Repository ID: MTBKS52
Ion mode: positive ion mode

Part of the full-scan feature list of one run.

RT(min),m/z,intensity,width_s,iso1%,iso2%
16.86,568.573,3.4e1,5,-,-
16.86,628.576,2.9e1,4,-,-
16.86,508.479,2.0e1,5,-,-
16.87,620.613,4.4e1,4,-,-
16.87,638.645,3.6e1,5,-,-
16.87,550.520,3.6e1,4,-,-
16.87,520.475,2.6e1,7,-,-
16.87,512.408,9.4e0,6,-,-
16.88,552.539,4.8e1,8,50,-
16.88,644.608,3.7e1,5,-,-
16.88,662.631,3.4e1,3,-,-
16.88,579.551,2.6e1,4,-,-
16.88,103.959,2.4e1,7,-,-
16.88,633.614,2.2e1,7,-,-
16.88,605.401,2.2e1,6,-,-
16.88,615.554,1.8e1,6,-,-
16.88,640.577,1.6e1,4,-,-
16.88,327.250,1.5e1,3,-,-
16.88,658.507,1.0e1,6,-,-
16.88,479.304,8.7e0,3,-,-
16.89,566.555,5.3e1,11,-,-
16.89,338.339,5.0e1,5,-,-
16.89,719.533,1.7e1,3,-,-
16.90,718.699,2.1e1,5,-,-
16.90,519.450,2.0e1,4,-,-
16.90,508.488,2.0e1,3,-,-
16.90,429.232,1.3e1,3,-,-
16.90,576.413,8.1e0,3,-,-
16.90,567.570,2.8e1,4,-,-
16.90,690.692,2.0e1,5,-,-
16.91,609.601,3.0e1,8,-,-
16.91,630.580,2.9e1,2,-,-
16.91,565.543,2.6e1,7,-,-
16.91,429.311,2.5e1,6,-,-
16.91,764.572,1.5e1,5,-,-
16.91,547.484,1.4e1,3,-,-
16.91,495.462,1.3e1,7,-,-
16.91,654.574,1.0e1,3,-,-
16.92,663.463,3.4e1,12,-,-
16.92,664.654,3.1e1,4,-,-
16.92,588.545,2.5e1,6,-,-
16.92,569.587,2.2e1,7,-,-
16.92,716.560,1.2e1,6,-,-
16.92,124.088,1.0e1,4,-,-
16.92,301.151,9.1e0,5,-,-
16.93,399.308,3.0e1,8,-,-
16.93,129.988,1.6e1,7,-,-
16.93,111.017,1.6e1,17,-,-
16.93,215.129,1.1e1,9,-,-
16.94,401.289,4.1e1,4,-,-
16.94,535.496,2.6e1,7,-,-
16.94,595.585,2.6e1,5,-,-
16.94,492.439,1.7e1,9,-,-
16.94,553.173,1.5e1,3,-,-
16.94,331.208,1.4e1,14,-,-
16.95,552.178,3.6e1,6,-,-
16.95,638.650,3.0e1,3,-,-
16.95,170.098,1.3e1,5,-,-
16.95,480.460,1.0e1,4,-,-
16.95,622.623,4.4e1,3,-,-
16.95,357.256,4.4e1,10,-,-
16.95,618.597,3.9e1,5,-,-
16.95,540.158,3.5e1,5,-,-
16.95,519.125,2.5e1,5,-,-
16.95,587.508,1.5e1,5,-,-
16.95,613.484,1.1e1,4,-,-
16.96,650.639,4.2e1,7,-,-
16.96,664.673,3.4e1,3,-,-
16.96,558.090,2.6e1,3,-,-
16.96,642.577,2.5e1,4,-,-
16.96,489.351,2.4e1,4,-,-
16.96,625.638,2.0e1,3,-,-
16.96,506.462,1.6e1,6,-,-
16.96,677.484,1.5e1,4,-,-
16.96,145.959,1.0e1,3,-,-
16.96,672.514,8.8e0,6,-,-
16.97,574.519,2.6e1,5,-,-
16.97,537.505,2.5e1,9,-,-
16.97,498.501,1.5e1,4,-,-
16.98,217.100,2.7e1,2,-,-
16.98,341.271,2.3e1,5,-,-
16.98,549.469,1.8e1,6,-,-
16.99,596.604,4.4e1,10,-,-
16.99,562.520,3.7e1,13,-,-
16.99,630.570,3.0e1,3,-,-
16.99,327.250,2.2e1,6,-,-
16.99,686.428,9.1e0,4,-,-
17.00,540.541,3.6e1,5,-,-
17.00,567.563,3.0e1,6,-,-
17.00,534.489,2.8e1,6,-,-
17.00,765.482,2.6e1,5,-,-
17.01,651.652,2.0e1,4,-,-
17.01,542.563,1.7e1,7,-,-
17.01,639.658,1.6e1,3,-,-
17.01,674.653,3.4e1,8,-,-
17.01,652.665,2.7e1,5,-,-
17.01,612.620,2.3e1,4,-,-
17.01,517.410,2.3e1,5,-,-
17.02,634.612,4.9e1,5,-,-
17.02,536.510,4.7e1,3,-,-
17.02,610.618,4.6e1,5,-,-
17.02,602.561,3.6e1,6,-,-
17.02,635.616,3.5e1,5,-,-
17.02,593.575,3.3e1,5,-,-
17.02,579.552,3.1e1,4,-,-
17.02,570.464,3.0e1,3,-,-
17.02,581.576,2.9e1,5,-,-
17.02,385.298,2.6e1,3,-,-
17.02,546.498,2.5e1,7,-,-
17.02,694.708,1.8e1,5,-,-
17.02,626.644,1.8e1,4,-,-
17.02,102.093,1.5e1,4,-,-
17.02,541.438,1.2e1,5,-,-
17.03,602.554,3.7e1,8,-,-
17.03,510.495,2.9e1,8,-,-
17.03,563.511,2.4e1,5,-,-
17.03,628.589,2.1e1,4,-,-
17.03,498.493,1.9e1,5,-,-
17.04,698.651,4.7e1,3,-,-
17.04,303.305,3.7e1,4,-,-
17.04,524.503,3.6e1,3,-,-
17.04,664.650,3.1e1,3,-,-
17.04,915.449,3.0e1,6,-,-
17.04,508.476,2.1e1,4,-,-
17.04,392.303,1.9e1,4,-,-
17.05,853.456,3.8e1,3,-,-
17.05,284.184,2.9e1,2,-,-
17.05,929.553,2.6e1,7,-,-
17.05,1066.561,2.3e1,3,-,-
17.05,393.305,2.2e1,7,-,-
17.05,601.546,1.2e1,3,-,-
17.06,582.591,4.9e1,14,-,-
17.06,146.983,4.2e1,12,-,-
17.06,662.656,3.4e1,6,-,-
17.06,510.485,2.9e1,5,-,-
17.06,598.513,1.9e1,4,-,-
17.06,1067.582,1.6e1,3,-,-
17.06,1027.551,3.6e1,4,75,-
17.06,536.518,3.5e1,6,-,-
17.06,443.331,3.1e1,3,-,-
17.06,652.679,3.0e1,4,-,-
17.07,634.624,5.2e1,4,-,-
17.07,522.486,3.1e1,4,-,-
17.07,888.491,2.9e1,7,-,-
17.07,553.547,2.8e1,7,-,-
17.07,506.456,2.5e1,3,-,-
17.07,621.423,1.8e1,4,-,-
17.07,627.566,1.7e1,4,-,-
17.07,543.449,1.7e1,4,-,-
17.07,855.455,1.3e1,3,-,-
17.08,313.230,4.0e1,7,-,-
17.08,577.542,3.3e1,13,-,-
17.08,982.632,2.1e1,5,-,-
17.09,571.477,3.3e1,4,-,-
17.09,690.681,2.7e1,7,-,-
17.09,112.088,2.6e1,10,-,-
17.09,645.610,1.9e1,5,-,-
17.09,615.470,1.8e1,3,-,-
17.10,674.647,3.4e1,4,-,-
17.10,549.507,2.7e1,10,-,-
17.10,584.483,2.5e1,3,-,-
17.10,619.603,2.3e1,5,-,-
17.10,102.094,2.0e1,8,-,-
17.10,657.601,1.7e1,5,-,-
17.11,624.638,4.0e1,5,-,-
17.11,562.517,3.9e1,3,-,-
17.11,595.590,3.7e1,3,-,-
17.12,894.495,4.2e1,6,-,-
17.12,408.357,2.4e1,10,-,-
17.12,327.238,1.9e1,6,-,-
17.12,910.480,1.8e1,5,-,-
17.12,728.684,1.2e1,4,-,-
17.12,616.569,4.8e1,9,-,-
17.12,385.293,4.6e1,11,-,-
17.12,313.237,3.7e1,3,-,-
17.12,607.592,3.6e1,3,-,-
17.12,663.646,2.8e1,11,-,-
17.12,572.491,2.7e1,5,-,-
17.13,510.489,3.9e1,11,-,-
17.13,638.660,3.8e1,8,-,-
17.13,265.969,2.8e1,4,-,-
17.13,569.579,2.1e1,8,-,-
17.14,401.290,4.2e1,8,-,-
17.14,586.517,3.4e1,3,-,-
17.14,623.616,3.2e1,10,-,-
17.14,730.675,2.3e1,6,-,-
17.14,854.458,2.3e1,4,-,-
17.14,129.991,2.3e1,5,-,-
17.14,507.451,1.9e1,4,-,-
17.14,675.647,1.6e1,5,-,-
17.14,848.473,1.6e1,7,-,-
17.14,679.664,1.5e1,5,-,-
17.15,578.565,5.3e1,7,-,-
17.15,562.528,4.5e1,6,-,-
17.15,522.490,4.4e1,7,-,-
17.15,603.545,3.0e1,6,-,-
17.15,512.508,2.9e1,9,52,-
17.16,610.628,5.2e1,9,-,-
17.16,646.621,4.8e1,19,56,-
17.16,536.505,4.3e1,5,-,-
17.16,597.597,2.4e1,5,-,-
17.16,544.470,1.9e1,4,-,-
17.16,226.957,1.9e1,4,-,-
17.16,751.512,1.9e1,4,-,-
17.17,630.586,4.7e1,10,-,-
17.17,593.570,3.7e1,3,-,-
17.17,419.308,3.6e1,9,-,-
17.17,633.611,2.8e1,4,-,-
17.17,547.492,2.4e1,6,-,-
17.17,591.445,1.6e1,5,-,-
17.17,413.273,4.4e1,6,-,-
17.17,540.539,3.8e1,8,-,-
17.17,565.537,2.7e1,4,-,-
17.17,649.642,2.4e1,4,-,-
17.17,532.475,2.4e1,6,-,-
17.17,789.552,2.3e1,5,-,-
17.17,500.502,1.7e1,4,-,-
17.18,650.646,4.8e1,15,-,-
17.18,607.603,4.1e1,5,-,-
17.18,551.527,3.7e1,7,-,-
17.18,649.625,3.3e1,4,-,-
17.18,635.627,3.2e1,20,-,-
17.18,523.499,3.0e1,8,-,-
17.18,619.586,2.8e1,3,-,-
17.18,670.610,2.4e1,5,-,-
17.18,355.284,2.1e1,7,-,-
17.18,717.563,1.6e1,5,-,-
17.19,638.644,4.7e1,4,-,-
17.19,652.667,3.6e1,6,-,-
17.19,628.583,3.0e1,4,-,-
17.19,718.715,2.2e1,6,-,-
17.19,526.417,2.0e1,5,-,-
17.19,514.540,1.2e1,4,-,-
17.20,399.305,4.6e1,10,-,-
17.20,401.282,4.1e1,11,-,-
17.20,605.581,2.6e1,8,-,-
17.20,508.469,2.3e1,4,-,-
17.21,662.648,4.7e1,12,-,-
17.21,660.638,4.2e1,18,-,-
17.21,607.588,3.7e1,6,-,-
17.21,103.958,2.9e1,15,-,-
17.21,763.524,2.7e1,3,-,-
17.21,112.084,2.1e1,4,-,-
17.21,519.455,1.7e1,8,-,-
17.22,596.607,5.2e1,7,41,-
17.22,441.297,3.9e1,7,-,-
17.22,955.583,3.0e1,4,-,-
17.22,686.641,2.7e1,6,-,-
17.22,583.577,2.6e1,4,-,-
17.22,366.318,1.7e1,9,-,-
17.23,368.390,4.7e1,6,-,-
17.23,676.645,3.6e1,5,-,-
17.23,560.503,3.5e1,6,-,-
17.23,690.683,2.6e1,8,-,-
17.23,415.297,2.4e1,6,-,-
17.23,570.594,2.2e1,6,-,-
17.23,506.465,2.1e1,4,-,-
17.23,687.636,1.7e1,4,-,-
17.23,746.543,1.4e1,4,-,-
17.23,526.529,3.5e1,8,29,-
17.23,677.476,2.5e1,10,-,-
17.23,509.482,2.5e1,4,-,-
17.23,539.529,2.4e1,4,-,-
17.23,498.492,2.0e1,5,-,-
17.23,452.398,1.9e1,4,-,-
17.23,653.672,1.9e1,6,-,-
17.24,621.600,4.4e1,10,-,-
17.24,609.602,4.0e1,3,-,-
17.24,445.317,3.3e1,6,-,-
17.24,129.993,2.0e1,6,-,-
17.24,575.530,1.6e1,8,-,-
17.25,443.329,4.4e1,12,-,-
17.25,664.669,4.1e1,4,49,-
17.25,658.624,3.1e1,4,-,-
17.25,528.539,1.8e1,14,-,-
17.25,124.088,1.2e1,5,-,-
17.26,441.307,3.8e1,4,-,-
17.26,602.546,3.4e1,5,-,-
17.26,534.501,3.0e1,8,-,-
17.26,371.270,2.9e1,6,-,-
17.26,719.529,2.5e1,3,-,-
17.26,505.448,1.9e1,3,-,-
17.26,494.468,1.6e1,6,-,-
17.26,730.709,1.5e1,3,-,-
17.26,641.598,1.4e1,7,-,-
17.27,371.280,2.7e1,4,-,-
17.27,558.487,2.1e1,4,-,-
17.27,525.510,2.1e1,3,-,-
17.27,136.022,1.1e1,5,-,-
17.28,636.645,5.3e1,6,-,-
17.28,721.493,3.8e1,4,-,-
17.28,628.571,2.9e1,2,-,-
17.28,707.490,2.7e1,6,-,-
17.28,526.425,2.3e1,8,-,-
17.28,688.669,4.1e1,8,-,-
17.28,674.638,3.2e1,3,-,-
17.28,619.449,2.3e1,7,-,-
17.28,129.989,2.0e1,6,-,-
17.28,304.976,1.4e1,8,-,-
17.28,446.308,1.2e1,9,-,-
17.29,273.168,3.2e1,12,-,-
17.29,704.696,2.7e1,3,-,-
17.29,569.570,2.4e1,5,-,-
17.29,619.602,2.4e1,6,-,-
17.29,509.484,1.7e1,4,-,-
17.29,491.424,1.2e1,5,-,-
17.30,748.531,5.3e1,3,-,-
17.30,576.543,4.4e1,5,-,-
17.30,536.509,4.2e1,15,-,-
17.30,217.105,3.3e1,8,-,-
17.30,561.510,2.5e1,15,-,-
17.31,644.591,3.9e1,6,-,-
17.31,845.635,3.1e1,6,-,-
17.31,649.626,2.8e1,3,-,-
17.31,753.419,2.4e1,2,-,-
17.31,665.680,2.3e1,11,-,-
17.31,703.392,2.1e1,4,-,-
17.31,158.965,1.6e1,4,-,-
17.32,721.508,5.2e1,4,-,-
17.32,742.486,4.8e1,4,57,-
17.32,401.292,4.4e1,4,-,-
17.32,637.624,3.1e1,4,-,-
17.32,565.538,2.9e1,7,-,-
17.32,563.518,2.3e1,8,-,-
17.32,846.613,1.2e1,5,-,-
17.33,736.542,4.4e1,6,-,-
17.33,331.209,1.7e1,3,-,-
17.34,621.602,3.8e1,3,-,-
17.34,547.494,2.7e1,8,-,-
17.34,693.698,1.5e1,3,-,-
17.34,775.536,1.4e1,7,-,-
17.34,634.621,5.3e1,4,-,-
17.34,538.520,4.2e1,5,-,-
17.34,562.534,3.5e1,6,-,-
17.34,385.287,2.9e1,4,-,-
17.34,265.959,2.6e1,10,-,-
17.34,628.580,2.5e1,3,-,-
17.34,129.988,2.4e1,7,-,-
17.34,226.956,2.1e1,4,-,-
17.34,659.620,1.9e1,6,-,-
17.34,533.358,1.6e1,6,-,-
17.35,674.657,2.8e1,4,-,-
17.35,649.640,2.7e1,5,-,-
17.35,532.471,2.0e1,5,-,-
17.35,519.459,1.8e1,9,-,-
17.36,564.548,4.8e1,4,-,-
17.36,540.534,3.8e1,5,-,-
17.36,313.239,3.3e1,5,-,-
17.36,508.483,2.4e1,7,-,-
17.36,570.595,2.0e1,7,-,-
17.37,597.603,2.2e1,3,-,-
17.37,707.487,2.0e1,3,-,-
17.37,259.152,1.1e1,5,-,-
17.38,610.622,5.0e1,6,-,-
17.38,637.646,3.3e1,4,-,-
17.38,595.597,3.1e1,3,-,-
17.38,692.698,2.8e1,3,-,-
17.38,666.687,2.2e1,7,-,-
17.38,603.567,2.2e1,3,-,-
17.38,689.674,1.6e1,6,-,-
17.39,633.603,3.6e1,6,-,-
17.39,688.658,2.8e1,8,-,-
17.39,589.542,2.3e1,7,-,-
17.39,102.088,2.1e1,8,-,-
17.39,366.319,2.0e1,4,-,-
17.39,555.548,1.7e1,6,-,-
17.39,304.974,1.4e1,3,-,-
17.39,358.259,1.4e1,5,-,-
17.39,452.399,1.4e1,3,-,-
17.39,649.429,1.2e1,3,-,-
17.39,401.287,4.2e1,8,-,-
17.39,429.307,3.2e1,4,-,-
17.39,617.563,2.3e1,5,-,-
17.40,628.566,4.7e1,5,-,-
17.40,548.509,4.6e1,17,-,-
17.40,660.633,4.5e1,7,-,-
17.40,579.557,4.0e1,15,-,-
17.40,607.599,3.7e1,9,-,-
17.40,672.640,3.2e1,8,-,-
17.40,645.599,2.0e1,8,-,-
17.40,236.986,9.1e0,3,-,-
17.41,413.269,3.6e1,5,-,-
17.41,399.307,3.6e1,8,-,-
17.41,217.107,2.8e1,5,-,-
17.41,551.519,2.5e1,7,-,-
17.41,716.717,1.4e1,3,-,-
17.42,554.561,3.9e1,9,-,-
17.42,686.640,3.3e1,8,-,-
17.42,633.617,3.2e1,5,-,-
17.42,575.522,2.7e1,4,-,-
17.42,534.496,2.7e1,3,-,-
17.42,341.274,1.7e1,3,-,-
17.43,632.598,5.3e1,8,-,-
17.43,590.553,4.8e1,6,-,-
17.43,662.652,4.3e1,11,-,-
17.43,548.518,3.6e1,3,-,-
17.43,678.677,3.5e1,3,-,-
17.43,313.233,3.4e1,7,-,-
17.43,385.294,3.1e1,4,-,-
17.43,960.573,2.6e1,7,-,-
